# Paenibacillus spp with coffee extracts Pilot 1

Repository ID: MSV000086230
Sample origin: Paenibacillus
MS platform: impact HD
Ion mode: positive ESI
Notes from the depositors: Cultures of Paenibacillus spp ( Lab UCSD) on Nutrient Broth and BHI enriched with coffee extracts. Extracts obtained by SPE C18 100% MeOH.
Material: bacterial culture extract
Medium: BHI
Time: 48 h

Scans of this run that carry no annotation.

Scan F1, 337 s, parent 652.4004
mass/charge  INTENSITY %
89.0245  5.4
102.0331  2.0
133.0575  4.8
144.0494  4.5
166.0666  4.9
169.1093  4.1
177.0873  4.0
185.1483  2.6
197.1039  1.9
210.0945  1.5
213.1395  2.6
217.1025  1.9
230.0952  2.4
244.1117  24.4
245.1200  2.5
310.1982  2.6
317.1920  5.3
333.1757  2.3
375.1951  1.8
377.2115  1.9
381.2771  1.6
440.2428  5.9
593.3568  1.4
613.3793  1.7
620.9036  2.1
622.7116  3.4
623.3868  1.7
649.4141  29.6
649.9161  20.9
650.3363  1.8
650.4226  11.3
650.7125  1.9
652.3995  100.0

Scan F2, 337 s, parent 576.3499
mass/charge  INTENSITY %
70.0251  5.4
86.0602  4.2
89.0231  3.0
110.0389  45.8
111.0443  3.8
116.0377  14.7
133.0573  2.8
136.0478  3.2
138.0387  8.7
162.0767  2.4
177.0886  4.1
178.1109  14.3
179.1109  3.5
183.1262  64.3
184.1299  8.0
195.0604  3.1
206.1079  9.4
211.1227  71.3
212.1308  6.1
223.1355  100.0
224.1392  19.6
229.1368  20.3
234.1028  3.4
235.1080  2.5
251.1330  58.7
252.1370  8.4
303.1782  2.6
307.0985  2.4
317.1941  10.8
318.1981  2.6
326.1943  27.3
327.2011  3.5
330.1860  3.1
439.2899  4.0
461.2856  8.3
543.3358  4.3

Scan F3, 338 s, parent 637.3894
mass/charge  INTENSITY %
89.0224  2.7
133.0559  4.7
144.0479  3.3
177.0882  2.9
188.0797  2.6
217.0997  4.3
221.1150  2.7
226.0981  1.8
229.1349  2.1
233.1111  2.0
244.1114  3.3
314.1566  1.8
317.1930  4.3
376.1698  1.7
595.1841  2.1
599.8892  1.6
605.3903  5.0
605.8876  2.4
606.3891  1.6
608.0457  2.4
634.0369  1.9
634.3894  37.3
634.8907  23.3
635.4059  16.1
637.3872  100.0

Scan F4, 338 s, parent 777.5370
mass/charge  INTENSITY %
317.1943  1.1
775.0049  0.7
777.5373  100.0

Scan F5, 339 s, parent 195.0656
mass/charge  INTENSITY %
69.0062  2.3
70.0258  3.3
82.0117  1.0
83.0245  5.4
98.0264  3.2
108.0220  1.1
109.0072  6.8
110.0388  22.0
123.0123  12.3
124.0795  1.7
136.0206  1.4
138.0374  100.0
139.0410  2.6
153.0395  2.3
154.0476  3.2
169.1091  1.1
195.0655  19.8

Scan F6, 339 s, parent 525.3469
mass/charge  INTENSITY %
117.0605  0.5
229.1355  1.6
317.1949  2.7
318.1977  0.6
522.2565  0.6
525.3467  100.0

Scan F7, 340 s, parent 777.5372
mass/charge  INTENSITY %
317.1920  1.0
735.4898  0.5
774.5053  0.8
775.0120  0.5
777.5369  100.0

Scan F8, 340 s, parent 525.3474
mass/charge  INTENSITY %
229.1360  0.7
317.1923  1.8
523.3108  0.6
525.3466  100.0

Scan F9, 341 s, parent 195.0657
mass/charge  INTENSITY %
69.0047  1.5
70.0264  1.8
71.9133  1.5
81.0051  1.3
83.0240  7.6
97.0054  1.4
98.0252  4.9
109.0059  2.5
110.0380  27.9
123.0120  13.6
124.0155  1.2
124.0797  1.7
138.0376  100.0
139.0390  3.6
140.0429  1.7
154.0460  3.5
195.0651  22.1

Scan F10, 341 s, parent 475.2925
mass/charge  INTENSITY %
70.0275  1.1
147.0896  1.6
174.9922  1.2
223.1347  1.1
251.0297  100.0
252.0329  14.4
253.0316  1.8
269.0413  2.1
307.0958  73.2
308.0995  17.4
309.1011  1.7
317.1947  2.1
318.1933  1.1
325.1068  2.0
363.1625  47.9
364.1668  12.2
365.1666  1.1
419.2338  1.5
473.3030  1.7

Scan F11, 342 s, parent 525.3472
mass/charge  INTENSITY %
229.1356  1.0
317.1942  1.1
318.1944  0.6
525.3468  100.0

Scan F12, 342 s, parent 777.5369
mass/charge  INTENSITY %
317.1925  1.3
318.1957  0.5
735.4882  0.6
773.9735  0.8
774.4769  0.6
775.5195  2.4
777.5362  100.0

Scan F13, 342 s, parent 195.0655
mass/charge  INTENSITY %
70.0261  4.7
83.0239  9.2
98.0245  3.4
109.0076  3.0
110.0391  20.5
111.0223  1.3
111.0449  1.5
123.0120  12.6
124.0164  1.3
124.0812  4.1
138.0377  100.0
139.0402  5.0
154.0466  5.6
195.0652  26.3

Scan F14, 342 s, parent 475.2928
mass/charge  INTENSITY %
110.0374  1.9
120.0489  1.7
147.0899  2.4
166.0632  1.6
171.0494  2.7
174.9889  2.9
178.9383  3.0
186.9696  2.0
251.0297  90.3
252.0331  16.6
307.0964  100.0
308.0974  14.8
317.1930  6.0
325.1109  3.7
363.1607  55.3
364.1669  12.0
365.1676  1.7
419.2272  4.7
473.3000  4.7

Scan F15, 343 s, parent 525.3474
mass/charge  INTENSITY %
229.1353  1.1
317.1953  1.1
523.3192  0.6
525.3469  100.0

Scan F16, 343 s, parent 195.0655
mass/charge  INTENSITY %
69.0043  3.2
72.0447  1.5
83.0237  8.8
97.0039  1.6
98.0263  3.9
109.0050  1.5
110.0387  25.3
111.0246  2.3
123.0123  16.1
124.0828  2.0
136.0522  1.3
138.0373  100.0
139.0398  3.2
140.0458  1.4
154.0481  3.8
195.0650  20.0

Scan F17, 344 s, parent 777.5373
mass/charge  INTENSITY %
229.1357  2.4
244.1086  2.0
245.1064  1.9
317.1916  4.4
744.9929  2.0
773.9408  2.8
774.4998  4.6
774.9841  1.9
775.4532  4.8
775.5234  34.6
775.9520  2.4
777.5364  100.0

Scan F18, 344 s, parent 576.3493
mass/charge  INTENSITY %
70.0270  4.0
110.0387  52.6
116.0386  16.0
117.0429  4.8
133.0563  3.4
138.0396  9.5
178.1101  33.6
179.1142  3.8
183.1266  80.9
184.1313  17.0
206.1096  10.0
211.1225  75.1
212.1291  13.0
223.1359  100.0
224.1375  18.5
228.9636  4.0
229.1371  18.2
234.0984  5.7
235.1044  4.5
251.1329  83.1
252.1356  12.6
317.1961  8.2
326.1960  29.5
327.2010  8.9
363.1615  4.4
433.2885  3.5
461.2830  11.1
519.2577  7.2
520.2623  3.6
567.2755  3.9
572.8492  20.1
573.0476  4.4
573.3557  22.8
573.5344  3.9
573.8560  5.2
574.3698  6.2

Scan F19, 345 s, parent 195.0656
mass/charge  INTENSITY %
69.0062  1.8
70.0263  5.0
82.0190  1.4
83.0229  7.4
84.0261  1.2
97.0034  1.5
98.0255  5.0
109.0069  4.1
109.0548  1.1
110.0387  29.5
111.0230  2.5
111.0424  1.4
123.0122  21.7
124.0162  1.7
124.0830  1.7
137.0443  1.5
138.0375  100.0
139.0402  4.9
154.0478  5.5
169.1126  1.1
195.0647  28.3

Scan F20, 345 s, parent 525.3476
mass/charge  INTENSITY %
110.0378  0.7
143.0567  0.7
155.0532  1.5
228.9637  1.1
229.1358  1.9
251.1350  0.6
317.1913  0.7
327.1962  0.9
389.2436  0.7
443.3244  0.8
522.2617  0.8
522.2990  0.6
523.3173  0.9
523.3632  0.6
525.3459  100.0

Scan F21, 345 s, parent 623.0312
mass/charge  INTENSITY %
125.9613  3.9
269.9212  5.1
287.9318  4.7
289.9282  6.7
290.9146  5.0
291.9235  4.0
329.9462  3.6
331.9423  12.5
333.9404  3.8
351.9495  10.1
352.9317  3.5
353.9458  5.1
373.9527  4.4
393.9618  22.7
395.9583  5.3
413.9693  16.6
415.9645  16.4
455.9819  20.5
457.9777  6.3
475.9885  19.6
477.9845  40.3
478.9841  4.6
540.0030  100.0
541.0080  9.8
558.0141  32.2
559.0156  4.1
620.4072  7.2
620.9113  5.5
623.0320  81.9

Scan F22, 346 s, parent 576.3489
mass/charge  INTENSITY %
70.0259  3.9
86.0588  4.9
110.0392  34.6
116.0388  13.4
129.0715  3.3
138.0361  8.0
166.0385  2.7
178.1107  17.4
179.1145  4.7
183.1259  61.7
184.1321  5.4
206.1048  4.4
211.1228  61.2
212.1265  9.6
223.1353  100.0
224.1361  9.8
229.1362  8.8
251.1333  66.9
252.1368  11.8
324.2146  2.6
326.1959  14.5
327.1978  7.6
363.1624  3.9
433.2853  4.7
439.2905  3.4
461.2875  5.6
462.2785  2.7
519.2619  5.7
520.2523  3.3
546.3600  2.8
572.8508  16.2
573.3522  15.4
573.5032  3.2
573.8523  4.0
574.0139  2.5
574.3933  2.5

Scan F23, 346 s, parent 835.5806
mass/charge  INTENSITY %
519.2608  0.6
835.5797  100.0

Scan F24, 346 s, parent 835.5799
mass/charge  INTENSITY %
519.2580  0.6
835.5795  100.0

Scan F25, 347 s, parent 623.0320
mass/charge  INTENSITY %
125.9612  3.9
247.9153  4.8
269.9227  5.4
274.9171  3.9
287.9342  4.9
289.9278  8.2
290.9138  6.0
291.9237  5.4
292.9132  3.4
309.9378  5.6
311.9353  4.5
329.9488  4.3
331.9424  12.5
333.9398  4.9
349.9548  4.4
351.9505  8.0
353.9451  5.5
371.9573  3.8
373.9551  5.3
391.9678  3.7
393.9616  26.1
395.9589  3.6
411.9731  4.1
413.9695  17.8
415.9660  15.7
455.9815  26.7
457.9759  7.1
475.9897  26.1
477.9841  43.1
478.9812  5.8
540.0032  100.0
541.0078  10.6
558.0131  38.2
559.0169  3.9
620.4023  4.9
623.0312  80.1

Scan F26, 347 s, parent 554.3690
mass/charge  INTENSITY %
136.0457  0.6
184.8683  0.7
229.1347  1.0
245.0953  1.7
326.1918  0.9
360.1812  0.5
365.2141  0.6
551.5021  0.5
554.3682  100.0

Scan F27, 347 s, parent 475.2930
mass/charge  INTENSITY %
104.9584  3.6
129.0694  1.6
172.9545  2.9
174.9928  2.7
186.9714  1.8
217.1072  2.1
229.1335  3.2
251.0298  100.0
252.0327  16.6
253.0339  2.1
269.0420  2.5
269.1028  1.6
307.0965  76.0
308.1006  13.0
309.1003  1.5
363.1604  54.8
364.1666  12.3
365.1680  1.7
419.2256  2.3
473.3173  2.0

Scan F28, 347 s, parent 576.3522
mass/charge  INTENSITY %
70.0246  5.9
104.9582  3.4
110.0389  47.2
111.0491  3.7
116.0380  20.8
138.0388  9.1
166.0377  3.4
178.1095  28.5
183.1268  69.0
184.1301  17.1
206.1088  14.3
211.1232  86.0
212.1271  11.5
217.1002  3.9
223.1358  100.0
224.1385  21.0
229.1335  9.9
251.1340  77.4
252.1356  18.8
324.2156  9.7
326.1945  27.4
327.1967  5.9
331.2187  4.1
363.1696  5.9
433.2816  4.5
461.2809  11.9
462.2794  3.6
468.2537  3.8
519.2553  13.5
520.2605  4.4
565.3651  3.4
572.3623  4.2
572.8506  9.4
573.3568  5.4
573.5264  4.1
573.8514  3.9

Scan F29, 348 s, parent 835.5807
mass/charge  INTENSITY %
835.5793  100.0

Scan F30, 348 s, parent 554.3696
mass/charge  INTENSITY %
245.0919  0.6
326.1975  0.7
331.2085  0.8
524.3395  0.6
554.3691  100.0

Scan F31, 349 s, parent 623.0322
mass/charge  INTENSITY %
269.9235  4.1
287.9304  4.8
289.9283  8.8
290.9138  3.9
291.9242  4.6
329.9479  4.4
331.9437  10.3
333.9369  3.5
351.9487  8.1
353.9440  4.3
391.9666  4.0
393.9627  21.7
395.9574  3.9
411.9731  3.7
413.9701  16.2
415.9632  14.4
455.9817  19.5
457.9765  7.1
475.9885  23.1
477.9843  38.0
478.9829  5.1
540.0027  100.0
541.0059  10.6
558.0153  32.9
623.0309  80.7

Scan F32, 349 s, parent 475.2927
mass/charge  INTENSITY %
104.9582  4.2
129.0733  1.8
147.0885  1.7
229.1326  2.4
251.0295  100.0
252.0354  18.0
269.0402  4.5
307.0960  84.8
308.0995  13.8
331.2086  6.4
332.2136  2.7
363.1607  41.9
364.1642  12.9
419.2288  2.8
420.2316  3.6

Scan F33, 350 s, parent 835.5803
mass/charge  INTENSITY %
835.5795  100.0

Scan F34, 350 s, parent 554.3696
mass/charge  INTENSITY %
326.1948  0.5
331.2103  1.2
554.3694  100.0

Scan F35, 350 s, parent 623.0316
mass/charge  INTENSITY %
125.9621  3.9
269.9216  4.7
287.9353  4.5
289.9293  7.4
290.9149  5.5
291.9253  3.7
311.9353  4.4
329.9487  5.7
331.2081  3.4
331.9411  14.4
333.9392  4.3
349.9577  4.5
351.9488  10.3
353.9449  5.4
373.9557  4.3
391.9657  4.5
393.9625  23.5
395.9583  5.1
411.9727  3.7
413.9693  17.7
415.9655  14.7
455.9814  21.0
457.9782  7.3
475.9879  22.8
477.9841  38.9
478.9812  4.4
540.0031  100.0
541.0066  9.8
558.0143  33.6
559.0178  4.0
623.0305  79.5

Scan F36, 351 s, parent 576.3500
mass/charge  INTENSITY %
70.0264  7.4
83.0502  3.0
97.0678  8.2
110.0393  44.1
111.0847  6.9
116.0386  12.2
131.0417  4.9
138.0379  10.2
155.0555  3.3
166.0325  2.9
178.1115  25.7
183.1256  71.4
184.1271  3.9
206.1055  7.6
211.1231  65.0
212.1264  12.2
223.1359  100.0
224.1387  13.7
229.1368  8.3
234.1042  4.7
241.2369  4.4
251.1329  52.6
252.1331  14.3
324.2156  5.0
326.1941  23.3
327.1971  7.3
330.1804  7.1
331.2088  37.5
332.2143  6.2
433.2889  4.3
439.2837  3.5
461.2811  10.4
519.2613  3.2
546.3503  5.3

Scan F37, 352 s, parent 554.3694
mass/charge  INTENSITY %
117.0593  0.6
331.2078  1.3
554.3690  100.0

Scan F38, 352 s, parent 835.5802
mass/charge  INTENSITY %
331.2101  1.4
537.4851  0.6
833.5627  1.6
835.5800  100.0

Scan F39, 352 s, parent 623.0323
mass/charge  INTENSITY %
125.9609  5.9
204.9518  3.7
247.9159  4.6
269.9210  5.9
287.9332  4.5
289.9292  9.2
290.9121  4.3
291.9253  5.2
309.9386  4.1
311.9357  4.7
329.9475  5.7
331.2105  4.1
331.9427  16.3
333.9374  3.8
349.9562  3.2
351.9504  9.4
353.9460  5.5
373.9550  4.7
391.9681  3.3
393.9622  27.4
395.9598  5.6
411.9740  3.3
413.9690  17.2
415.9648  13.5
455.9821  19.5
457.9803  6.7
475.9892  24.1
477.9846  39.3
478.9811  4.6
540.0037  100.0
541.0060  10.4
558.0158  30.6
623.0311  77.4

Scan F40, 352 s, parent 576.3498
mass/charge  INTENSITY %
70.0256  6.5
97.0666  3.3
110.0394  42.4
116.0400  13.4
125.1025  3.3
131.0403  6.9
138.0366  14.3
166.0320  3.8
178.1086  17.2
183.1268  74.3
184.1283  13.7
206.1044  8.1
211.1237  73.1
212.1288  8.0
223.1358  100.0
224.1392  17.2
229.1356  12.4
234.1041  4.1
251.1326  79.8
252.1362  10.7
287.1158  3.6
307.1024  3.5
308.2815  3.2
314.1609  3.7
324.2148  3.5
326.1965  29.9
327.1998  7.9
331.2095  39.9
332.2131  8.3
363.1676  6.4
439.2900  5.4
461.2755  5.1
519.2606  10.3
574.2903  3.1
